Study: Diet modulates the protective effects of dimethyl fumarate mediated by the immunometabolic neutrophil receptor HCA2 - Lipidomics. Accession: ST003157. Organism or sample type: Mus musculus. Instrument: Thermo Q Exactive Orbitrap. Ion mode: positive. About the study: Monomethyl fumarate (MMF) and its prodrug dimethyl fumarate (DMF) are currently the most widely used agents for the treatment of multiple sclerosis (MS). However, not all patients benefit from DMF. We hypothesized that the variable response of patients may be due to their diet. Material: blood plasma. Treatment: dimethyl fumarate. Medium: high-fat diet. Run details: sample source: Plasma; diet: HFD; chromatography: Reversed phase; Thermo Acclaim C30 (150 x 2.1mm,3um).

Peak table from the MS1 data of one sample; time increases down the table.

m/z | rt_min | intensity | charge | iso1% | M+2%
1257.811 | 5.70 | 1.9e5 | - | - | -
647.512 | 5.73 | 2.4e6 | 1 | 36 | -
936.861 | 5.73 | 7.4e5 | 2 | 77 | -
926.107 | 5.73 | 7.1e5 | - | - | -
669.494 | 5.73 | 7.1e5 | 1 | 35 | -
957.623 | 5.73 | 5.4e5 | - | - | -
904.095 | 5.73 | 4.1e5 | - | - | -
888.584 | 5.73 | 3.1e5 | - | - | -
937.617 | 5.73 | 3.1e5 | - | - | -
986.644 | 5.73 | 2.9e5 | 3 | 143 | -
1184.435 | 5.73 | 2.7e5 | 3 | 112 | -
1213.450 | 5.73 | 2.2e5 | 1 | 92 | -
889.342 | 5.73 | 2.1e5 | - | - | -
1153.741 | 5.73 | 1.9e5 | - | - | -
755.561 | 5.77 | 1.8e6 | 1 | 51 | -
782.497 | 5.77 | 1.5e6 | 1 | 54 | -
760.516 | 5.77 | 1.3e6 | 1 | 53 | -
480.278 | 5.77 | 8.0e5 | - | - | -
738.534 | 5.77 | 5.3e5 | - | - | -
850.485 | 5.77 | 4.8e5 | - | - | -
498.288 | 5.77 | 4.2e5 | - | - | -
903.337 | 5.77 | 3.5e5 | 1 | 71 | -
1199.111 | 5.77 | 3.4e5 | - | - | -
892.330 | 5.77 | 2.8e5 | 2 | 125 | -
859.059 | 5.77 | 2.2e5 | 2 | 111 | -
756.003 | 5.77 | 2.1e5 | - | - | -
840.577 | 5.77 | 1.9e5 | - | - | -
651.401 | 5.82 | 1.3e6 | 1 | 45 | 39
866.570 | 5.82 | 4.5e5 | 1 | 51 | -
893.088 | 5.82 | 4.4e5 | - | - | -
878.082 | 5.82 | 4.3e5 | - | - | -
1168.752 | 5.82 | 3.2e5 | 1 | 108 | -
1169.424 | 5.82 | 3.1e5 | 3 | 113 | -
1197.767 | 5.82 | 3.0e5 | 1 | 89 | -
886.565 | 5.82 | 3.0e5 | - | - | -
871.323 | 5.82 | 2.9e5 | - | - | -
1090.380 | 5.82 | 2.8e5 | - | - | -
1105.055 | 5.82 | 2.7e5 | - | - | -
1228.796 | 5.82 | 2.5e5 | - | - | -
1095.376 | 5.82 | 2.1e5 | 3 | 99 | -
1105.724 | 5.82 | 2.1e5 | - | - | -
897.569 | 5.82 | 1.9e5 | - | - | -
1141.079 | 5.82 | 1.9e5 | - | - | -
697.658 | 5.86 | 4.9e6 | 1 | 48 | -
606.449 | 5.86 | 4.4e6 | 1 | 34 | 7
321.315 | 5.86 | 3.3e6 | 1 | 24 | -
649.661 | 5.86 | 6.7e5 | - | - | -
628.431 | 5.86 | 6.5e5 | 1 | 38 | -
695.510 | 5.86 | 6.0e5 | 1 | 35 | -
903.590 | 5.86 | 4.8e5 | 1 | 57 | -
877.326 | 5.86 | 4.3e5 | 2 | 65 | -
1047.024 | 5.86 | 3.7e5 | - | - | -
971.970 | 5.86 | 2.9e5 | 3 | 146 | -
910.345 | 5.86 | 2.8e5 | - | - | -
889.089 | 5.86 | 2.7e5 | - | - | -
1199.445 | 5.86 | 2.7e5 | - | - | -
870.571 | 5.86 | 2.6e5 | 2 | 103 | -
309.278 | 5.86 | 2.6e5 | - | - | -
1037.347 | 5.86 | 2.5e5 | 3 | 121 | -
849.061 | 5.86 | 2.3e5 | - | - | -
457.961 | 5.86 | 2.1e5 | - | - | -
673.528 | 5.88 | 1.9e6 | 1 | 45 | 12
800.531 | 5.88 | 7.2e5 | - | - | -
833.300 | 5.88 | 6.5e5 | 1 | 56 | -
778.519 | 5.88 | 6.0e5 | - | - | -
822.541 | 5.88 | 5.4e5 | - | - | -
772.549 | 5.88 | 4.9e5 | - | - | -
888.332 | 5.88 | 3.5e5 | 2 | 75 | -
433.331 | 5.88 | 3.1e5 | - | - | -
1213.787 | 5.88 | 2.9e5 | 3 | 122 | -
1344.763 | 5.88 | 2.8e5 | - | - | -
870.318 | 5.88 | 2.8e5 | - | - | -
1037.009 | 5.88 | 2.7e5 | - | - | -
881.325 | 5.88 | 2.4e5 | - | - | -
898.588 | 5.88 | 2.2e5 | 3 | 128 | -
893.336 | 5.88 | 2.2e5 | - | - | -
913.270 | 5.88 | 2.1e5 | 3 | 164 | -
1023.008 | 5.88 | 2.0e5 | - | - | -
761.743 | 5.88 | 1.9e5 | - | - | -
826.545 | 5.88 | 1.9e5 | 2 | 77 | -
1154.076 | 5.88 | 1.9e5 | 3 | 110 | -
844.307 | 5.92 | 5.9e5 | 2 | 59 | -
855.313 | 5.92 | 5.2e5 | 2 | 81 | -
866.319 | 5.92 | 5.1e5 | 2 | 62 | -
877.577 | 5.92 | 4.8e5 | 1 | 41 | -
855.565 | 5.92 | 4.3e5 | 2 | 99 | -
942.954 | 5.92 | 4.1e5 | - | - | -
665.497 | 5.92 | 3.9e5 | - | - | -
1060.695 | 5.92 | 3.1e5 | - | - | -
1090.713 | 5.92 | 3.1e5 | - | - | -
812.042 | 5.92 | 3.0e5 | - | - | -
1170.095 | 5.92 | 2.8e5 | - | - | -
867.075 | 5.92 | 2.5e5 | 2 | 90 | -
1155.754 | 5.92 | 2.5e5 | - | - | -
1066.696 | 5.92 | 2.5e5 | 1 | 74 | -
927.945 | 5.92 | 2.4e5 | 3 | 132 | -
1170.429 | 5.92 | 2.3e5 | - | - | -
1080.701 | 5.92 | 2.2e5 | - | - | -
1081.372 | 5.92 | 2.1e5 | - | - | -
1140.073 | 5.92 | 2.1e5 | 3 | 137 | -
838.054 | 5.92 | 2.1e5 | - | - | -
1124.726 | 5.92 | 2.1e5 | 3 | 103 | -
1105.390 | 5.92 | 2.0e5 | - | - | -
602.416 | 5.97 | 1.7e6 | 1 | 30 | -
800.281 | 5.97 | 5.7e5 | 2 | 63 | -
833.049 | 5.97 | 4.1e5 | 2 | 131 | -
816.575 | 5.97 | 3.8e5 | 1 | 57 | -
1061.699 | 5.97 | 3.4e5 | - | - | -
1075.371 | 5.97 | 2.3e5 | 3 | 151 | -
1096.048 | 5.97 | 1.9e5 | 3 | 119 | -
848.552 | 5.97 | 1.9e5 | - | - | -
455.313 | 6.01 | 9.8e5 | 1 | 33 | -
822.294 | 6.01 | 6.4e5 | 2 | 77 | -
811.287 | 6.01 | 6.2e5 | 2 | 60 | -
844.558 | 6.01 | 5.3e5 | 2 | 58 | -
1061.365 | 6.01 | 4.5e5 | 1 | 45 | -
789.023 | 6.01 | 3.4e5 | - | - | -
833.803 | 6.01 | 3.3e5 | 2 | 109 | -
745.248 | 6.01 | 2.2e5 | 2 | 53 | -
778.268 | 6.03 | 4.9e5 | 2 | 67 | -
1061.030 | 6.03 | 4.8e5 | 1 | 54 | 26
811.036 | 6.03 | 3.8e5 | 2 | 147 | -
823.301 | 6.03 | 3.0e5 | - | - | -
726.508 | 6.03 | 2.7e5 | 1 | 40 | -
1370.781 | 6.03 | 2.1e5 | 1 | 61 | -
1052.022 | 6.03 | 2.0e5 | - | - | -
1081.035 | 6.03 | 1.9e5 | - | - | -
1046.019 | 6.06 | 3.6e5 | 3 | 164 | -
778.017 | 6.06 | 3.1e5 | - | - | -
823.048 | 6.06 | 3.1e5 | - | - | -
812.546 | 6.06 | 2.3e5 | - | - | -
632.466 | 6.08 | 6.7e5 | 1 | 36 | -
1046.688 | 6.08 | 6.0e5 | 1 | 49 | 17
789.275 | 6.08 | 5.5e5 | 2 | 54 | -
789.525 | 6.08 | 5.3e5 | 2 | 53 | -
1031.344 | 6.08 | 5.1e5 | 3 | 162 | -
767.262 | 6.08 | 4.5e5 | 2 | 58 | -
800.029 | 6.08 | 3.8e5 | - | - | -
801.035 | 6.08 | 3.5e5 | - | - | -
1047.361 | 6.08 | 3.4e5 | 1 | 43 | -
756.506 | 6.08 | 2.9e5 | - | - | -
1033.358 | 6.08 | 2.9e5 | - | - | -
779.022 | 6.08 | 2.5e5 | - | - | -
1226.811 | 6.08 | 2.3e5 | 1 | 94 | 52
1048.033 | 6.08 | 2.3e5 | - | - | -
1081.708 | 6.08 | 2.2e5 | - | - | -
1231.765 | 6.08 | 2.2e5 | 1 | 90 | -
979.318 | 6.08 | 2.1e5 | - | - | -
993.993 | 6.08 | 2.1e5 | - | - | -
1001.994 | 6.11 | 6.1e5 | 3 | 173 | -
1016.670 | 6.11 | 5.5e5 | 3 | 159 | -
756.255 | 6.11 | 3.4e5 | 2 | 47 | -
767.010 | 6.11 | 2.7e5 | 2 | 122 | -
780.555 | 6.14 | 8.6e5 | 1 | 48 | -
987.319 | 6.14 | 6.4e5 | 3 | 156 | -
475.298 | 6.14 | 2.7e5 | - | - | -
1033.022 | 6.16 | 3.4e5 | - | - | -
993.657 | 6.16 | 2.5e5 | 1 | 42 | -
1033.693 | 6.16 | 1.9e5 | - | - | -
978.983 | 6.16 | 1.9e5 | 1 | 48 | -
988.323 | 6.19 | 5.6e5 | - | - | -
964.308 | 6.19 | 2.0e5 | 1 | 41 | -
702.508 | 6.21 | 1.5e6 | 1 | 43 | 11
988.660 | 6.21 | 4.8e5 | 1 | 39 | -
661.529 | 6.26 | 9.2e5 | 1 | 41 | 10
972.643 | 6.26 | 6.6e5 | 3 | 147 | -
957.968 | 6.26 | 6.1e5 | 3 | 158 | -
1003.672 | 6.26 | 4.2e5 | 1 | 23 | -
774.566 | 6.28 | 7.3e5 | 1 | 49 | -
1003.335 | 6.28 | 4.9e5 | 1 | 37 | -
776.580 | 6.28 | 3.3e5 | 1 | 41 | -
1004.008 | 6.28 | 3.2e5 | - | - | -
699.545 | 6.28 | 3.0e5 | - | - | -
806.573 | 6.28 | 2.7e5 | 1 | 58 | -
842.591 | 6.28 | 2.7e5 | - | - | -
606.477 | 6.28 | 2.2e5 | 1 | 34 | -
683.511 | 6.28 | 2.1e5 | 1 | 47 | -
624.461 | 6.28 | 2.0e5 | - | - | -
797.554 | 6.28 | 1.9e5 | - | - | -
989.332 | 6.31 | 3.2e5 | 1 | 15 | -
752.524 | 6.34 | 6.4e5 | 1 | 50 | -
988.997 | 6.34 | 4.0e5 | 1 | 26 | -
725.561 | 6.37 | 7.1e5 | 1 | 49 | 12
943.293 | 6.37 | 5.9e5 | 3 | 152 | -
944.971 | 6.37 | 3.2e5 | 1 | 22 | -
428.389 | 6.37 | 2.6e5 | - | - | -
974.992 | 6.37 | 1.9e5 | - | - | -
914.277 | 6.39 | 6.7e5 | - | - | -
959.310 | 6.39 | 4.3e5 | 3 | 96 | -
852.556 | 6.39 | 3.2e5 | 1 | 61 | 40
850.254 | 6.39 | 2.0e5 | 1 | 79 | 59
686.184 | 6.42 | 4.6e5 | 1 | 60 | 51
1358.783 | 6.42 | 3.8e5 | 1 | 76 | 29
1138.759 | 6.42 | 3.6e5 | 1 | 82 | 31
1159.687 | 6.42 | 2.6e5 | 1 | 80 | 37
1143.712 | 6.42 | 2.4e5 | 1 | 73 | -
928.618 | 6.45 | 5.9e5 | 3 | 128 | -
944.634 | 6.45 | 3.7e5 | - | - | -
945.307 | 6.45 | 2.7e5 | - | - | -
713.522 | 6.45 | 2.4e5 | 1 | 37 | -
691.540 | 6.47 | 1.1e6 | 1 | 41 | 9
913.942 | 6.47 | 4.2e5 | 1 | 76 | -
800.524 | 6.50 | 6.6e5 | 1 | 45 | -
914.612 | 6.50 | 6.0e5 | 1 | 36 | -
687.545 | 6.50 | 3.4e5 | 1 | 43 | -
626.217 | 6.50 | 3.1e5 | 1 | 60 | 35
620.466 | 6.50 | 2.0e5 | 1 | 34 | -
576.467 | 6.52 | 6.2e5 | 1 | 34 | -
620.431 | 6.52 | 3.3e5 | 1 | 37 | -
598.449 | 6.52 | 2.2e5 | - | - | -
899.267 | 6.55 | 3.4e5 | 3 | 161 | -
843.660 | 6.57 | 2.2e5 | 1 | 53 | 21
592.471 | 6.60 | 8.9e5 | 1 | 34 | 7
884.591 | 6.60 | 3.2e5 | 3 | 125 | -
915.956 | 6.60 | 1.9e5 | - | - | -
567.439 | 6.62 | 2.7e5 | 1 | 40 | -
915.283 | 6.62 | 2.7e5 | 1 | 35 | -
900.608 | 6.62 | 1.9e5 | 3 | 85 | -
828.555 | 6.64 | 3.6e6 | 1 | 52 | -
594.450 | 6.64 | 2.7e6 | 1 | 35 | 8
447.345 | 6.64 | 6.0e5 | 1 | 30 | -
616.432 | 6.64 | 4.9e5 | 1 | 31 | -
597.488 | 6.64 | 2.2e5 | 1 | 40 | -
717.556 | 6.67 | 2.5e6 | 1 | 42 | 10
739.538 | 6.67 | 5.4e5 | 1 | 40 | -
850.538 | 6.67 | 4.4e5 | 1 | 50 | -
620.493 | 6.69 | 2.6e5 | - | - | -
824.522 | 6.69 | 2.2e5 | 1 | 46 | -
869.916 | 6.69 | 2.1e5 | 3 | 125 | -
588.437 | 6.72 | 2.0e5 | 1 | 32 | -
1283.747 | 6.72 | 1.9e5 | 1 | 73 | 28
566.455 | 6.74 | 1.3e6 | 1 | 33 | 6
1261.765 | 6.74 | 3.7e5 | 1 | 68 | 32
469.329 | 6.76 | 5.2e5 | 1 | 31 | -
693.528 | 6.76 | 1.9e5 | 1 | 49 | -
728.523 | 6.79 | 2.0e6 | 1 | 48 | 11
878.571 | 6.79 | 1.0e6 | 1 | 62 | 21
750.506 | 6.79 | 2.5e5 | - | - | -
832.513 | 6.82 | 3.1e5 | 1 | 63 | -
824.580 | 6.86 | 1.2e6 | - | - | -
802.595 | 6.86 | 4.8e5 | - | - | -
846.563 | 6.86 | 2.2e5 | 1 | 63 | -
772.549 | 6.89 | 4.4e6 | 1 | 48 | -
623.503 | 6.89 | 7.9e5 | 1 | 45 | -
817.643 | 6.89 | 4.8e5 | 1 | 55 | 15
900.559 | 6.89 | 4.0e5 | 1 | 51 | 16
905.514 | 6.89 | 2.9e5 | 1 | 55 | 28
790.539 | 6.89 | 2.3e5 | - | - | -
697.525 | 6.93 | 8.0e6 | 1 | 41 | 8
765.513 | 6.93 | 7.9e5 | 1 | 39 | -
512.467 | 6.93 | 6.3e5 | 1 | 34 | -
469.365 | 6.93 | 6.2e5 | 1 | 38 | -
806.886 | 6.93 | 2.8e5 | 3 | 97 | -
713.498 | 6.93 | 2.2e5 | - | - | -
901.489 | 6.93 | 1.9e5 | - | - | -
800.519 | 6.96 | 3.0e6 | 1 | 47 | -
822.563 | 6.96 | 9.3e5 | 1 | 52 | -
794.531 | 6.96 | 9.2e5 | 1 | 51 | -
868.507 | 6.96 | 5.0e5 | 1 | 57 | -
777.200 | 6.96 | 3.3e5 | 1 | 52 | -
791.876 | 6.96 | 3.1e5 | 3 | 139 | -
638.451 | 6.96 | 2.8e5 | - | - | -
979.673 | 6.96 | 2.6e5 | 2 | 103 | -
1535.876 | 6.96 | 2.5e5 | - | - | -
1540.833 | 6.96 | 2.1e5 | - | - | -
792.881 | 6.96 | 1.9e5 | - | - | -
783.594 | 7.01 | 4.8e5 | - | - | -
810.528 | 7.01 | 4.0e5 | 1 | 33 | -
1474.839 | 7.01 | 3.6e5 | 1 | 85 | -
1491.867 | 7.01 | 3.1e5 | 1 | 80 | -
784.587 | 7.01 | 2.8e5 | - | - | -
1210.812 | 7.03 | 2.6e6 | 1 | 75 | 33
1215.766 | 7.03 | 1.6e6 | 1 | 82 | 34
1231.740 | 7.03 | 8.3e5 | 1 | 100 | -
788.546 | 7.03 | 4.8e5 | 1 | 35 | -
748.548 | 7.03 | 4.5e5 | - | - | -
957.660 | 7.03 | 2.3e5 | 2 | 145 | -
1394.775 | 7.06 | 6.1e6 | 1 | 73 | 35
1389.820 | 7.06 | 4.8e6 | 1 | 69 | 28
678.506 | 7.06 | 3.6e6 | 1 | 46 | 12
608.464 | 7.06 | 2.9e6 | 1 | 37 | -
1416.756 | 7.06 | 1.4e6 | 1 | 87 | 25
630.446 | 7.06 | 7.4e5 | - | - | -
719.873 | 7.06 | 7.4e5 | 2 | 66 | -
521.380 | 7.06 | 5.1e5 | - | - | -
762.527 | 7.06 | 4.6e5 | 3 | 163 | -
961.527 | 7.06 | 4.5e5 | - | - | -
1354.781 | 7.06 | 4.3e5 | - | - | -
777.870 | 7.06 | 4.1e5 | - | - | -
1484.743 | 7.06 | 4.1e5 | 1 | 81 | -
816.551 | 7.06 | 2.5e5 | 1 | 49 | -
531.401 | 7.06 | 1.9e5 | - | - | -
705.552 | 7.11 | 6.4e6 | 1 | 44 | 13
944.538 | 7.11 | 1.8e6 | 1 | 63 | 16
894.521 | 7.11 | 1.8e6 | 1 | 50 | -
727.534 | 7.11 | 1.4e6 | - | - | -
599.502 | 7.11 | 1.2e6 | 1 | 43 | -
892.523 | 7.11 | 8.3e5 | 1 | 53 | -
820.545 | 7.11 | 7.8e5 | 1 | 47 | -
842.508 | 7.11 | 7.4e5 | 1 | 47 | -
700.488 | 7.11 | 6.4e5 | - | - | -
808.561 | 7.11 | 3.8e5 | - | - | -
881.514 | 7.11 | 3.6e5 | 1 | 51 | -
913.624 | 7.11 | 3.2e5 | 2 | 58 | -
1012.527 | 7.11 | 2.9e5 | - | - | -
743.569 | 7.11 | 2.7e5 | 1 | 61 | -
863.600 | 7.11 | 2.6e5 | - | - | -
798.563 | 7.15 | 3.1e6 | 1 | 44 | -
791.527 | 7.15 | 2.9e6 | 1 | 31 | -
874.555 | 7.15 | 2.1e6 | 1 | 50 | -
739.513 | 7.15 | 1.2e6 | 1 | 44 | 13
664.466 | 7.15 | 1.0e6 | 1 | 34 | -
1577.101 | 7.15 | 8.9e5 | - | - | -
1527.084 | 7.15 | 7.8e5 | 1 | 108 | -
683.547 | 7.15 | 7.6e5 | 1 | 42 | -
1505.099 | 7.15 | 6.5e5 | - | - | -
859.515 | 7.15 | 6.2e5 | 1 | 65 | -
494.565 | 7.15 | 5.5e5 | - | - | -
1503.086 | 7.15 | 5.2e5 | - | - | -
808.517 | 7.15 | 4.9e5 | 1 | 48 | -
850.534 | 7.15 | 4.0e5 | 1 | 67 | -
897.538 | 7.15 | 3.4e5 | - | - | -
995.489 | 7.15 | 3.0e5 | 1 | 57 | -
1659.113 | 7.15 | 2.8e5 | - | - | -
1631.085 | 7.15 | 2.7e5 | - | - | -
823.464 | 7.15 | 2.6e5 | - | - | -
962.510 | 7.15 | 2.5e5 | 1 | 65 | -
935.646 | 7.15 | 2.3e5 | 2 | 128 | -
927.501 | 7.20 | 5.3e5 | 1 | 48 | -
747.850 | 7.20 | 5.3e5 | 3 | 104 | -
719.568 | 7.20 | 5.2e5 | - | - | -
863.553 | 7.20 | 3.5e5 | - | - | -
782.502 | 7.20 | 2.5e5 | - | - | -
785.510 | 7.20 | 2.4e5 | - | - | -
1456.091 | 7.20 | 2.1e5 | - | - | -
663.452 | 7.20 | 2.1e5 | - | - | -
767.539 | 7.20 | 2.0e5 | - | - | -
1581.067 | 7.20 | 1.9e5 | - | - | -
1063.476 | 7.20 | 1.9e5 | - | - | -
704.521 | 7.22 | 5.0e6 | 1 | 39 | 9
634.479 | 7.22 | 9.4e5 | 1 | 41 | -
726.503 | 7.22 | 9.3e5 | 1 | 42 | -
1169.713 | 7.22 | 8.2e5 | - | - | -
366.372 | 7.22 | 6.5e5 | - | - | -
1431.837 | 7.22 | 6.4e5 | - | - | -
693.526 | 7.22 | 5.8e5 | 1 | 70 | -
733.174 | 7.22 | 5.5e5 | - | - | -
1452.814 | 7.22 | 4.1e5 | 1 | 70 | -
1191.696 | 7.22 | 3.8e5 | - | - | -
647.502 | 7.22 | 3.4e5 | - | - | -
598.489 | 7.22 | 2.5e5 | - | - | -
388.354 | 7.22 | 2.5e5 | - | - | -
1153.718 | 7.27 | 5.7e5 | - | - | -
1105.694 | 7.27 | 5.1e5 | 1 | 87 | -
1083.713 | 7.27 | 4.3e5 | 1 | 74 | -
796.583 | 7.27 | 4.1e5 | 1 | 50 | -
843.657 | 7.27 | 2.1e5 | - | - | -
844.505 | 7.30 | 2.0e6 | 1 | 54 | -
861.494 | 7.30 | 4.7e5 | - | - | -
792.491 | 7.30 | 4.0e5 | - | - | -
1175.701 | 7.30 | 2.0e5 | - | - | -
733.508 | 7.33 | 5.7e5 | - | - | -
829.678 | 7.33 | 4.3e5 | - | - | -
1068.731 | 7.33 | 4.0e5 | - | - | -
770.561 | 7.33 | 2.8e5 | - | - | -
762.505 | 7.37 | 1.1e6 | 1 | 59 | -
1556.058 | 7.37 | 8.4e5 | 1 | 100 | -
812.519 | 7.37 | 7.4e5 | 1 | 51 | -
718.497 | 7.37 | 5.6e5 | 3 | 118 | -
621.486 | 7.37 | 4.3e5 | - | - | -
1610.112 | 7.41 | 1.1e7 | 1 | 91 | 48
774.562 | 7.41 | 8.8e6 | 1 | 47 | 11
1660.127 | 7.41 | 6.3e6 | 1 | 104 | 56
1682.109 | 7.41 | 5.9e6 | 1 | 100 | 51
630.445 | 7.41 | 4.3e6 | 1 | 31 | 7
868.522 | 7.41 | 3.4e6 | 1 | 55 | -
1242.323 | 7.41 | 2.1e6 | 2 | 124 | -
796.544 | 7.41 | 1.5e6 | 1 | 51 | -
1700.082 | 7.41 | 1.4e6 | 1 | 108 | -
937.525 | 7.41 | 1.4e6 | - | - | -
853.051 | 7.41 | 1.1e6 | - | - | -
1606.078 | 7.41 | 8.9e5 | 1 | 150 | -
1751.093 | 7.41 | 7.7e5 | - | - | -
1267.330 | 7.41 | 7.3e5 | - | - | -
889.616 | 7.41 | 7.0e5 | - | - | -
1554.103 | 7.41 | 7.0e5 | - | - | -
910.506 | 7.41 | 6.9e5 | 1 | 72 | -
430.374 | 7.41 | 6.1e5 | - | - | -
1056.511 | 7.41 | 5.8e5 | - | - | -
803.660 | 7.41 | 5.7e5 | - | - | -
850.591 | 7.41 | 5.5e5 | 1 | 65 | -
839.599 | 7.41 | 5.4e5 | 1 | 59 | -
573.486 | 7.41 | 3.9e5 | - | - | -
1632.094 | 7.44 | 8.6e6 | 1 | 115 | -
920.536 | 7.44 | 8.0e6 | 1 | 66 | 14
870.521 | 7.44 | 6.7e6 | 1 | 53 | 18
1560.093 | 7.44 | 6.0e6 | 1 | 99 | -
1582.078 | 7.44 | 5.8e6 | 1 | 101 | -
830.649 | 7.44 | 3.2e6 | - | - | -
818.507 | 7.44 | 2.7e6 | 1 | 48 | 95
